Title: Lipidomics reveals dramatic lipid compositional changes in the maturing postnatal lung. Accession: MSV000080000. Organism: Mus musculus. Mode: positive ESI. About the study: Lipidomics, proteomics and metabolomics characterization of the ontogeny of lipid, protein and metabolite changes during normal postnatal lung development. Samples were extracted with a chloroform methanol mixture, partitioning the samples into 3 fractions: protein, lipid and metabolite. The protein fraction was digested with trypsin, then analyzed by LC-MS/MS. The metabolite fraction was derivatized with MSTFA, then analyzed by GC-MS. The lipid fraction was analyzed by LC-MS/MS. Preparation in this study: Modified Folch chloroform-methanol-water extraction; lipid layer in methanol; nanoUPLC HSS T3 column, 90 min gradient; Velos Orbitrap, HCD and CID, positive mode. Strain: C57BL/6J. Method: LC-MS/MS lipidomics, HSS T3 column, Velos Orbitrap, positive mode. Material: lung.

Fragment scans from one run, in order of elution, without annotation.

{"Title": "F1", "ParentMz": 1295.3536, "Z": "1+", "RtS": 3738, "masses": [1260.2692, 1258.9711, 355.0900, 1136.0248, 503.1322, 1277.4446, 445.1771, 429.0352, 787.6869, 1243.1307, 690.6050, 370.9301, 538.4739, 575.7313, 504.0878, 1244.3291, 1022.1707], "heights": [100, 43, 28, 17, 16, 13, 12, 11, 11, 10, 10, 8, 8, 6, 6, 4, 3]}

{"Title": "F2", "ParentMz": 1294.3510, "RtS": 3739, "masses": [1259.3751, 1258.1464, 503.0314, 429.2381, 519.4506, 355.1800, 799.3135, 1157.2604, 1243.2004, 481.2890, 980.2137, 741.8086, 281.7663, 340.9471, 325.2001, 327.4073, 1234.7488, 638.2496], "heights": [100, 39, 35, 30, 19, 18, 16, 12, 11, 11, 11, 10, 10, 10, 9, 9, 8, 6]}

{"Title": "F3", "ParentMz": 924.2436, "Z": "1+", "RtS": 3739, "masses": [237.0777, 238.0784, 239.0743, 311.0963, 223.0620, 163.0592], "heights": [100, 22, 20, 5, 5, 2]}

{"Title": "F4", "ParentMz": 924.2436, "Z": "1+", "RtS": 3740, "masses": [237.0150, 238.0110, 239.0053, 311.0727, 355.0633, 207.0654, 356.0310, 431.0980, 429.1440, 357.1180, 373.2040, 312.3182, 371.0164, 281.1272, 313.2157, 609.2369, 341.0195, 445.2202], "heights": [100, 34, 25, 13, 10, 7, 7, 7, 6, 6, 5, 5, 4, 4, 4, 4, 4, 4]}

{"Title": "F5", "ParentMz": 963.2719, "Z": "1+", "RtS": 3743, "masses": [380.2192, 945.6013, 944.6251, 734.5818, 946.6713, 929.0564, 681.7460, 889.8496, 402.3936, 493.4561, 829.6367, 333.0836, 845.6244, 492.4814, 566.6165, 853.7897, 679.2744, 722.4742], "heights": [100, 76, 46, 42, 35, 33, 32, 29, 28, 27, 26, 23, 23, 22, 22, 22, 21, 21]}

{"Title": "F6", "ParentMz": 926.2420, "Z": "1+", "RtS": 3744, "masses": [237.0777, 239.0744, 238.0782, 240.0753, 184.0723, 311.0959, 313.0948, 223.0633, 661.9643], "heights": [100, 49, 42, 8, 5, 5, 4, 2, 2]}

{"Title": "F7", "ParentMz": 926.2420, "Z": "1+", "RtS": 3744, "masses": [236.9790, 238.9807, 237.9990, 866.6924, 240.0482, 357.1418, 908.3691, 311.1086, 387.1137, 342.1106, 447.1915, 373.1108, 312.2223, 313.1825, 894.1868, 867.4103, 208.9884, 269.0189], "heights": [100, 58, 54, 15, 12, 11, 11, 10, 10, 10, 10, 10, 9, 8, 8, 7, 7, 7]}

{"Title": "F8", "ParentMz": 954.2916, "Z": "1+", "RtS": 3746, "masses": [237.0778, 238.0789, 239.0748, 223.0627, 453.8954, 950.3614, 537.7045, 810.0695, 880.0952, 167.0273, 748.5713, 100.9971, 233.8958, 620.9465, 137.9207], "heights": [100, 22, 19, 5, 4, 3, 3, 3, 3, 3, 3, 3, 3, 3, 3]}

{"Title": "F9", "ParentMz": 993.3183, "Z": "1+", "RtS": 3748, "masses": [810.7175, 975.8975, 932.8210, 629.5723, 386.4230, 382.1136, 208.1344, 836.7253, 875.1539, 881.7850, 930.8252, 418.4067, 394.3367, 933.5178, 358.3331, 605.4332, 615.4644, 384.2407], "heights": [100, 45, 43, 30, 30, 26, 25, 22, 20, 18, 18, 17, 16, 16, 16, 15, 15, 15]}

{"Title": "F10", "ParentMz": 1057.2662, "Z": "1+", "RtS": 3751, "masses": [355.0325, 371.1251, 445.0537, 357.1217, 356.0916, 373.0327, 281.1122, 447.0568, 446.2890, 520.4821, 372.0852, 430.0564, 341.0671, 266.9747, 429.1068, 519.2612, 431.0597, 282.1078], "heights": [100, 91, 88, 69, 64, 59, 49, 45, 43, 43, 37, 32, 32, 24, 24, 23, 22, 20]}

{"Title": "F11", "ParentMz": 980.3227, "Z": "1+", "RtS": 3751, "masses": [903.2740, 962.9033, 801.1169, 961.9169, 429.0720, 372.3121, 503.1702, 948.8021, 397.3252, 340.9822, 281.1836, 316.2644, 373.1188, 700.3113, 637.2889, 274.3062, 884.9210, 656.0495], "heights": [100, 63, 50, 43, 37, 34, 30, 25, 22, 21, 18, 17, 16, 16, 14, 13, 12, 12]}

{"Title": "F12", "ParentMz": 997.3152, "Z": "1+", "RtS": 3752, "masses": [814.7393, 813.6577, 367.1594, 354.9922, 549.5275, 609.4589, 765.7770, 835.9127, 965.7321, 828.6467, 849.6610, 874.4086, 817.8854, 370.1156, 806.8793, 444.8750, 286.1812, 331.2071], "heights": [100, 48, 11, 9, 8, 7, 7, 7, 7, 6, 6, 6, 6, 6, 6, 5, 5, 5]}

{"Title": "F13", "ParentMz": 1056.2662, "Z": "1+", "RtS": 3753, "masses": [355.1019, 371.0948, 341.0187, 445.0829, 429.1343, 281.0517, 267.0273, 519.2581, 325.0438, 503.1755, 593.2024, 251.0231, 1039.1112, 297.0523, 430.2201, 355.8024, 775.9391, 415.0417], "heights": [100, 84, 53, 51, 41, 34, 21, 17, 14, 7, 6, 5, 4, 4, 4, 4, 3, 3]}

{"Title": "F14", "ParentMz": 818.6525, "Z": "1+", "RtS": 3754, "masses": [184.0720, 185.0755, 186.0762, 124.9991], "heights": [100, 25, 11, 3]}

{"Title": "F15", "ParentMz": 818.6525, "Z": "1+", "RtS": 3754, "masses": [184.0319, 185.0236, 633.6257, 186.0261, 563.1034, 800.8123, 760.5913, 564.0983, 790.0021, 355.2107, 474.9760, 759.7343, 519.4920, 521.4921, 187.1443, 797.0435, 801.7469], "heights": [100, 31, 20, 14, 9, 7, 6, 4, 3, 3, 3, 3, 3, 3, 2, 2, 2]}

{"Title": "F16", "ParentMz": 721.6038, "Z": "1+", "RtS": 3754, "masses": [183.9785, 185.0042, 439.3470, 383.2798, 703.7445, 580.6877, 704.6858, 440.4121, 384.9923, 597.5901], "heights": [100, 20, 16, 6, 4, 4, 4, 4, 3, 2]}

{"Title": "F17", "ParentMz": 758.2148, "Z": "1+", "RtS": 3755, "masses": [299.0599, 359.0261, 149.0440, 281.0494, 415.0345, 184.0721, 355.0677, 221.0829, 225.0413, 341.0159, 239.0933, 344.9742, 167.0544, 285.0080, 429.0858, 475.0006, 400.9819, 503.1047], "heights": [100, 75, 54, 53, 47, 45, 38, 33, 29, 27, 22, 21, 20, 15, 13, 5, 3, 3]}

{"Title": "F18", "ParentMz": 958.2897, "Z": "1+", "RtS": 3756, "masses": [909.1884, 958.3009, 908.0974, 238.1124, 237.0225, 687.1362, 238.9676, 909.8306], "heights": [100, 43, 11, 4, 3, 3, 3, 3]}

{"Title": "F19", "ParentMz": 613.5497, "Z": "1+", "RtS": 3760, "masses": [297.1626, 281.2715, 371.2742, 315.2245, 373.2338, 225.1306, 299.2554, 263.2504, 353.2483, 331.1955, 357.0148, 595.4927, 357.9575, 264.2379, 169.0931, 155.0563, 217.0990, 297.8659], "heights": [100, 49, 47, 35, 34, 16, 16, 15, 10, 7, 7, 7, 7, 7, 7, 7, 6, 6]}

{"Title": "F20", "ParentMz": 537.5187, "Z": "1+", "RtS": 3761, "masses": [281.2397, 225.2015, 520.1348, 297.2310, 263.2087, 141.1759, 127.1488, 155.0812, 239.2136, 519.3285, 169.1169, 504.1289, 113.0810, 183.1093, 123.0981, 137.0768, 281.9612, 165.1725], "heights": [100, 39, 37, 37, 30, 21, 16, 16, 14, 13, 12, 11, 11, 10, 5, 3, 3, 3]}

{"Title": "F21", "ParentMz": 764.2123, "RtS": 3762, "masses": [184.0719, 301.0567, 185.0755, 149.0438, 419.0299, 302.0571, 361.0243, 283.0456, 303.0541, 363.0213, 362.0238, 357.0649, 151.0405, 300.0605, 358.0660, 299.0602, 418.0301, 417.0312], "heights": [100, 16, 14, 9, 9, 9, 9, 9, 8, 8, 8, 6, 6, 6, 6, 6, 6, 5]}

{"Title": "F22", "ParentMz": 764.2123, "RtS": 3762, "masses": [507.0927, 282.9920, 184.0129, 433.0889, 284.0428, 509.0868, 508.1043, 285.0004, 281.0656, 282.0198, 506.0998, 505.1061, 623.5260, 432.1105, 431.0713, 185.0115, 434.0720, 357.0811], "heights": [100, 80, 79, 54, 52, 52, 42, 35, 32, 31, 30, 24, 22, 22, 20, 17, 17, 15]}

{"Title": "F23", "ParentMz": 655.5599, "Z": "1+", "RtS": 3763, "masses": [638.6020, 341.2906, 372.2827, 297.2277, 342.2813, 371.2839, 298.2249, 315.2461, 311.1966, 316.2820, 312.2277, 564.5805, 582.5829, 600.5417, 387.3476, 551.5176, 388.3217, 385.2989], "heights": [100, 79, 74, 74, 69, 65, 61, 61, 54, 48, 42, 38, 30, 28, 27, 24, 23, 23]}

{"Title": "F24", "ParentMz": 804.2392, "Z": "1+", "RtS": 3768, "masses": [184.0173, 744.6704, 745.5997, 786.6519, 184.9557, 785.6936, 663.6581, 679.6342, 662.7770, 760.6534, 761.5365, 620.8557, 619.6595, 605.7031, 680.6543, 706.6604, 186.0526, 371.0829], "heights": [100, 28, 24, 20, 18, 13, 6, 5, 4, 4, 4, 3, 3, 3, 3, 3, 3, 3]}

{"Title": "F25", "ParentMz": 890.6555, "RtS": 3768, "masses": [184.0082, 831.6027, 705.6312, 749.6985, 830.7134, 872.6240, 707.7267, 580.4622, 562.5463, 696.7883, 550.3140, 803.6021, 735.7660, 832.6525], "heights": [100, 26, 17, 13, 12, 9, 6, 4, 3, 3, 3, 2, 2, 2]}

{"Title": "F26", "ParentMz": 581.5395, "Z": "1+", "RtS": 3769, "masses": [563.5063, 313.2130, 268.2003, 239.1634, 240.2064, 267.1643, 269.1778, 241.2035, 257.2416, 123.1213, 137.0645, 138.0782, 166.1277, 222.2249, 124.0953, 152.1147, 250.2809, 151.1286], "heights": [100, 65, 24, 23, 22, 17, 10, 9, 5, 5, 4, 4, 4, 3, 3, 3, 3, 2]}

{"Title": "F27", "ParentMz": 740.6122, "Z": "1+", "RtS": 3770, "masses": [395.3591, 723.6110, 599.5375, 311.1958, 705.5532, 467.3727, 681.5334, 385.2711, 293.1964, 439.4003, 579.5665, 722.8260], "heights": [100, 72, 24, 14, 13, 11, 10, 9, 6, 4, 3, 3]}

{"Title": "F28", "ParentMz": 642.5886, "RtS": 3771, "masses": [624.6011, 453.3925, 625.5557, 607.5944, 425.3338, 262.1977, 439.3648, 397.2780, 383.3129, 411.2993, 342.2697, 467.3947, 612.6686, 341.3678, 369.2869, 340.3456, 314.2361, 343.2973], "heights": [100, 85, 84, 82, 66, 50, 29, 29, 26, 20, 18, 17, 16, 15, 14, 14, 13, 11]}

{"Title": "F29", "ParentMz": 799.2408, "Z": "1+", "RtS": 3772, "masses": [183.9986, 781.7963, 739.7460, 658.7911, 618.7564, 617.6795, 616.7993, 738.6625, 657.6233, 740.6299, 599.5203, 559.4094, 615.6368, 769.2501, 266.2483, 780.6108, 635.4679, 553.5912], "heights": [100, 28, 19, 17, 13, 12, 10, 9, 9, 8, 5, 5, 4, 4, 4, 4, 4, 3]}

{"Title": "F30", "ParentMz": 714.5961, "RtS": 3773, "masses": [369.3005, 697.5579, 714.5995, 311.1737, 385.2527, 679.5895, 293.1689, 696.6411, 370.3200, 626.5645, 384.3584], "heights": [100, 60, 24, 12, 9, 8, 8, 5, 3, 2, 2]}

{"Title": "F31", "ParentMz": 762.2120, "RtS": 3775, "masses": [183.9981, 507.0891, 505.1970, 283.0076, 281.0628, 431.0386, 506.1637, 282.0552, 504.1188, 432.0966, 343.0219, 357.0494, 284.0821, 433.1723, 341.0496, 285.0281, 416.9342, 430.2034], "heights": [100, 39, 36, 30, 29, 25, 21, 15, 12, 12, 11, 10, 9, 9, 8, 8, 8, 8]}

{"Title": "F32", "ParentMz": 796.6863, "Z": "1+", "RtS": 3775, "masses": [264.2671, 265.2705, 266.2736, 184.0722, 252.2671, 283.2807, 253.2704, 282.2774, 618.6419, 634.6377, 616.6267, 284.2840, 369.3899, 617.6400, 604.6273, 796.6908, 254.2739], "heights": [100, 92, 25, 18, 12, 11, 11, 11, 7, 4, 4, 3, 3, 2, 2, 2, 2]}

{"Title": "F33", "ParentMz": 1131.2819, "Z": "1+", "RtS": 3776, "masses": [355.0137, 371.1467, 445.0918, 429.1099, 341.0608, 447.1747, 373.0054, 372.0712, 281.0811, 357.1362, 446.0897, 431.0845, 356.0463, 266.9531, 283.0606, 430.0634, 519.0861, 325.0462], "heights": [100, 92, 74, 63, 61, 61, 58, 56, 51, 44, 40, 40, 39, 35, 32, 32, 27, 25]}

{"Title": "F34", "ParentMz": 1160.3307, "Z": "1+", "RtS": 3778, "masses": [1112.2635, 429.0636, 355.0385, 430.1110, 355.9843, 1111.4854, 503.0854, 1126.3208, 281.0657, 341.0703, 504.1714, 281.9295, 445.1964, 342.0159, 371.1650, 266.9568, 325.0654, 652.1384], "heights": [100, 80, 62, 49, 36, 32, 31, 31, 23, 22, 20, 15, 11, 11, 9, 8, 7, 6]}

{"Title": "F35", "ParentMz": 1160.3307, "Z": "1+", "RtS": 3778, "masses": [1111.1388, 429.0307, 355.0499, 503.0794, 1125.3854, 340.9396, 281.0295, 445.0368, 1109.5854, 371.1358, 577.0822, 267.0368, 324.9993, 651.1329, 1124.7440, 369.1414, 1095.2316, 415.0782], "heights": [100, 75, 70, 38, 27, 26, 25, 10, 9, 9, 8, 8, 8, 5, 4, 4, 4, 3]}

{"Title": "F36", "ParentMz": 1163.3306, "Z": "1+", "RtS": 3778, "masses": [1114.2168, 430.0405, 1128.2699, 355.0356, 429.0388, 1113.5562, 356.0570, 431.0741, 356.9938, 503.1326, 432.0345, 504.0778, 281.0518, 505.1885, 341.0711, 266.8694, 1112.3429, 342.0157], "heights": [100, 30, 28, 28, 27, 25, 25, 22, 17, 11, 11, 10, 10, 9, 8, 7, 7, 7]}

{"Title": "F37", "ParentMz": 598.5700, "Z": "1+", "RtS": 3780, "masses": [262.2706, 263.1360, 319.2204, 580.5433, 250.2304, 581.5632, 312.2783, 311.2503, 525.5766, 245.2084, 543.6534, 177.2243, 163.1635, 354.4077, 161.1293, 582.5752, 133.0467, 538.4767], "heights": [100, 49, 47, 33, 24, 20, 19, 15, 14, 13, 10, 9, 9, 8, 7, 7, 6, 6]}

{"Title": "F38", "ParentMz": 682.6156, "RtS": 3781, "masses": [577.5437, 408.3123, 384.3128, 409.3113, 385.3228, 383.3234, 664.6846, 576.6135, 407.3236, 665.5712, 264.2202, 575.5322, 605.6313, 410.0561, 381.2895, 263.2455, 380.3191, 441.3820], "heights": [100, 59, 56, 54, 46, 28, 27, 27, 21, 14, 6, 6, 4, 4, 4, 3, 3, 3]}

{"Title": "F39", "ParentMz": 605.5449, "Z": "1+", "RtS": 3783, "masses": [605.5361, 265.2281, 267.2669, 341.2990, 247.2017, 321.2584, 531.6110, 249.2221, 135.0543, 149.1318, 293.3016, 165.1673, 151.1491, 137.0448, 323.3040, 342.0065, 163.1379, 339.3206], "heights": [100, 44, 17, 17, 12, 11, 5, 5, 4, 3, 3, 3, 2, 2, 2, 2, 2, 1]}

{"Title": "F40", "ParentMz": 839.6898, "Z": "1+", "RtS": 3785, "masses": [184.0312, 698.6049, 780.5640, 821.7379, 779.5911, 656.6354, 654.5040, 697.7173], "heights": [100, 58, 32, 26, 6, 5, 4, 3]}

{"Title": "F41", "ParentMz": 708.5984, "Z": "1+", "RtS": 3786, "masses": [691.5876, 491.4033, 519.4355, 490.4052, 518.4358, 412.3304, 673.5698, 521.4481, 411.3224, 413.3688, 663.4153, 520.4469, 489.4009, 410.3183, 690.4963, 517.4890, 184.0465, 409.3475], "heights": [100, 72, 62, 55, 34, 33, 30, 27, 27, 25, 22, 15, 14, 14, 12, 10, 10, 9]}

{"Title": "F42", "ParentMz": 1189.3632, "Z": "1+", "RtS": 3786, "masses": [429.3542, 340.9955, 355.1767, 1113.4625, 430.1782, 1029.7035, 564.2803, 341.9793, 356.9816, 511.0335, 281.9339, 505.2312, 356.1653, 280.9560, 285.9431, 539.4534], "heights": [100, 56, 47, 43, 38, 22, 19, 19, 17, 12, 10, 9, 9, 7, 6, 5]}

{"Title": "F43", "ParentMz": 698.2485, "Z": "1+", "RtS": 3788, "masses": [225.0412, 221.0827, 239.0932, 149.0438, 299.0595, 295.1011, 281.0493, 167.0543, 369.1197, 311.2921, 312.2961, 355.0678, 313.1123, 227.0204, 209.0105, 285.0072, 207.0310], "heights": [100, 96, 67, 62, 57, 32, 27, 26, 12, 10, 9, 9, 6, 6, 4, 3, 3]}

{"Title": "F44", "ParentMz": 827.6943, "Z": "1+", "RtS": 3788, "masses": [184.0023, 686.6366, 809.6940, 685.6227, 185.0548], "heights": [100, 64, 24, 5, 2]}

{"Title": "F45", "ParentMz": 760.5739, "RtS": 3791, "masses": [184.0007, 619.5682, 505.0826, 280.9994, 742.5331, 283.0366, 504.0956, 364.2321, 365.2179, 393.2418, 431.0642, 503.0504, 392.2477, 282.0437, 366.2199, 429.1602, 340.8970, 430.1400], "heights": [100, 26, 11, 10, 8, 6, 6, 6, 6, 6, 5, 5, 5, 4, 3, 3, 3, 3]}

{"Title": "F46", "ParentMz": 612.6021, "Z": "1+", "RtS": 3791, "masses": [264.2397, 366.3128], "heights": [100, 5]}

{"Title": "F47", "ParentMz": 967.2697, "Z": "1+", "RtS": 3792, "masses": [948.7880, 711.2195, 934.0392, 717.7715, 580.1455, 915.9122, 549.4039, 637.4850, 359.2078, 806.4788, 579.3586, 691.5171, 790.9526, 418.3464, 909.5273, 826.7928, 890.1345, 839.8926], "heights": [100, 64, 45, 43, 39, 37, 27, 26, 25, 25, 23, 23, 22, 22, 21, 21, 19, 19]}

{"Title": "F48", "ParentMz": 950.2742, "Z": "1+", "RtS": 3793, "masses": [741.3242, 873.4169, 671.8830, 237.0668, 371.1359, 932.8455, 931.5950, 577.4938, 429.0213, 770.7269, 808.1083, 801.2627, 839.7450, 505.2512, 783.7240, 684.4478, 707.7113, 729.1249], "heights": [100, 78, 57, 51, 48, 45, 40, 37, 34, 31, 27, 22, 22, 21, 20, 18, 18, 17]}

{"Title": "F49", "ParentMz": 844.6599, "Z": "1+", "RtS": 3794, "masses": [184.0335, 659.6409, 185.0162, 186.0840, 826.6740, 785.6620], "heights": [100, 41, 22, 10, 6, 4]}

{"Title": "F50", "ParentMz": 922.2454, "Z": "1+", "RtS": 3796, "masses": [236.9649, 311.0683, 371.0349, 429.0321, 355.0151, 207.0258, 445.1319, 459.1822, 607.2255, 385.1676, 533.1732, 340.9288, 281.0212, 519.1869, 503.0954, 267.0071, 890.3229], "heights": [100, 15, 11, 10, 10, 8, 8, 7, 7, 7, 5, 5, 5, 4, 3, 3, 3]}

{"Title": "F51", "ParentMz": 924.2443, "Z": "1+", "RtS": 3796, "masses": [237.0776, 238.0779, 239.0743, 311.0963, 223.0620, 312.0953], "heights": [100, 26, 19, 4, 3, 2]}

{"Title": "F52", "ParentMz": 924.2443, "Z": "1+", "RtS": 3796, "masses": [237.0109, 237.9910, 239.0626, 311.1388, 207.0052, 371.0512, 340.9836, 429.1442, 354.9976, 445.0969, 313.0558, 373.1600, 357.1205, 521.2487, 356.0298, 446.0692, 280.9451, 535.0747], "heights": [100, 32, 28, 17, 10, 10, 7, 7, 6, 6, 6, 5, 5, 5, 5, 5, 5, 4]}

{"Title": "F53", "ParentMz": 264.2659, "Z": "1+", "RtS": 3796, "masses": [204.0967, 82.0617, 178.1522, 247.2853, 121.1034, 246.1259, 135.0482, 222.1667, 205.1248, 125.0685, 179.0709, 109.1107, 149.1611, 107.1030, 164.1764, 123.0671, 166.9937, 96.1005], "heights": [100, 36, 23, 22, 22, 22, 21, 13, 12, 11, 10, 10, 8, 7, 6, 6, 5, 4]}

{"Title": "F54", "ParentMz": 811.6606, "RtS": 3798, "masses": [184.0039, 752.6123, 670.6179, 793.6884, 751.6311, 669.7880, 753.6877, 390.3530, 628.6412, 391.2494, 185.0792], "heights": [100, 46, 44, 20, 14, 5, 3, 3, 2, 2, 2]}

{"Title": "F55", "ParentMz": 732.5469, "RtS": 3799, "masses": [184.0200, 715.5837, 364.2402, 517.4260, 489.3815, 437.3086, 435.3240, 543.4412, 545.4464, 515.4205, 697.5831, 714.5839, 369.3408, 420.2827, 599.5717, 392.3349, 591.5992, 491.4892], "heights": [100, 91, 44, 35, 30, 29, 25, 23, 21, 19, 14, 14, 13, 11, 7, 7, 6, 5]}

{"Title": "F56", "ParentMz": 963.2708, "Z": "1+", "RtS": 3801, "masses": [945.9875, 506.5524, 615.6355, 500.9265, 682.5903, 635.6539, 707.6018, 597.6213, 904.7659, 624.8754, 561.6799, 328.2056, 858.8528, 607.3815, 946.8075, 944.6073, 945.3182, 923.1152], "heights": [100, 44, 41, 40, 36, 35, 32, 31, 27, 27, 27, 26, 24, 23, 21, 21, 21, 19]}

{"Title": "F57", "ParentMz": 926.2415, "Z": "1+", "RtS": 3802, "masses": [237.0776, 239.0742, 238.0783, 240.0753, 223.0612, 313.0925, 311.0967, 312.0962, 163.0591, 357.0657, 241.0689], "heights": [100, 53, 38, 10, 4, 4, 4, 3, 3, 3, 2]}

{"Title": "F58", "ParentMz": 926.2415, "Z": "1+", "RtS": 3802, "masses": [237.0014, 238.9630, 237.9900, 240.0121, 311.0322, 430.0249, 357.0720, 431.0915, 447.1384, 313.0873, 371.0282, 373.1642, 535.0638, 355.0081, 312.0763, 432.0739, 893.0958, 461.1250], "heights": [100, 79, 52, 22, 17, 15, 14, 13, 13, 13, 10, 10, 9, 9, 8, 8, 8, 8]}

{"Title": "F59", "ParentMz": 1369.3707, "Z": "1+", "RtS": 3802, "masses": [1334.1049, 429.1849, 354.9332, 1309.6282, 873.3914, 520.1428, 324.8815, 1310.8224, 577.3862, 429.9976, 1352.0911, 1332.8163, 371.9691, 503.2963, 769.5054, 504.1539, 1318.2787, 575.4401], "heights": [100, 41, 30, 26, 17, 13, 13, 13, 13, 11, 11, 10, 10, 8, 6, 6, 6, 5]}

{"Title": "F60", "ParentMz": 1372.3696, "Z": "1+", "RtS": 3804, "masses": [1337.1649, 1321.3019, 357.0954, 356.2620, 750.6481, 986.7938, 431.1364, 1230.9647, 447.1164, 826.5660, 429.9330, 1312.2566, 795.6714, 343.2433, 1078.3345, 355.2086, 419.1066, 282.0191], "heights": [100, 21, 19, 12, 11, 10, 9, 9, 7, 7, 6, 6, 5, 5, 5, 5, 4, 4]}
